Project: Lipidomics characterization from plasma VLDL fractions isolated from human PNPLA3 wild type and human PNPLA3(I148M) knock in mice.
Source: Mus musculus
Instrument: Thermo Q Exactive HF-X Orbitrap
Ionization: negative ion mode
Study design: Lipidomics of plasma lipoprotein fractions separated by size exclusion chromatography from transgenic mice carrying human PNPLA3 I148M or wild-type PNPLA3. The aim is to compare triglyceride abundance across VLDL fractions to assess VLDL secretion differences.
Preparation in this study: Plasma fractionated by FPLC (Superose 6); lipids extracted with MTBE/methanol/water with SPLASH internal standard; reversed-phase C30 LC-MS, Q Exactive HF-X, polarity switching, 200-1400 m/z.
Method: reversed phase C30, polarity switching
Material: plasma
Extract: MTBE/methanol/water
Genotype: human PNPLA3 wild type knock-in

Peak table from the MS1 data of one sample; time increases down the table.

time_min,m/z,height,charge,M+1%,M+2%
24.62,586.903,9.8e4,-,-,-
24.62,246.121,6.6e4,-,-,-
24.63,224.912,1.6e5,-,-,-
24.63,570.890,1.2e5,-,-,-
24.63,852.965,1.1e5,-,-,-
24.65,229.050,1.4e5,-,-,-
24.65,779.749,1.3e5,-,-,-
24.65,317.082,9.3e4,-,-,-
24.65,539.505,7.2e4,-,-,-
24.66,572.887,9.0e4,-,-,-
24.66,454.435,8.6e4,-,-,-
24.66,608.845,7.9e4,-,-,-
24.66,301.529,7.8e4,-,-,-
24.68,744.598,9.2e4,-,-,-
24.68,385.939,8.9e4,-,-,-
24.68,578.869,7.8e4,-,-,-
24.68,719.587,7.2e4,-,-,-
24.69,248.949,2.8e5,-,-,-
24.69,212.979,2.4e5,-,-,-
24.69,249.119,1.1e5,-,-,-
24.69,227.115,7.5e4,-,-,-
24.71,362.876,1.4e5,-,-,-
24.71,482.466,1.1e5,-,-,-
24.71,250.160,9.5e4,-,-,-
24.72,243.060,1.5e5,-,-,-
24.72,556.871,7.1e4,-,-,-
24.74,511.474,1.3e5,-,-,-
24.74,219.109,7.2e4,-,-,-
24.75,798.607,1.5e5,-,-,-
24.75,514.455,1.3e5,-,-,-
24.75,426.951,1.1e5,-,-,-
24.77,236.106,1.0e5,-,-,-
24.77,458.895,1.0e5,-,-,-
24.78,264.934,1.0e5,-,-,-
24.78,285.967,8.1e4,-,-,-
24.78,375.164,7.0e4,-,-,-
24.79,249.006,3.0e5,-,-,-
24.79,315.082,1.2e5,-,-,-
24.79,439.889,8.9e4,-,-,-
24.79,323.036,8.8e4,-,-,-
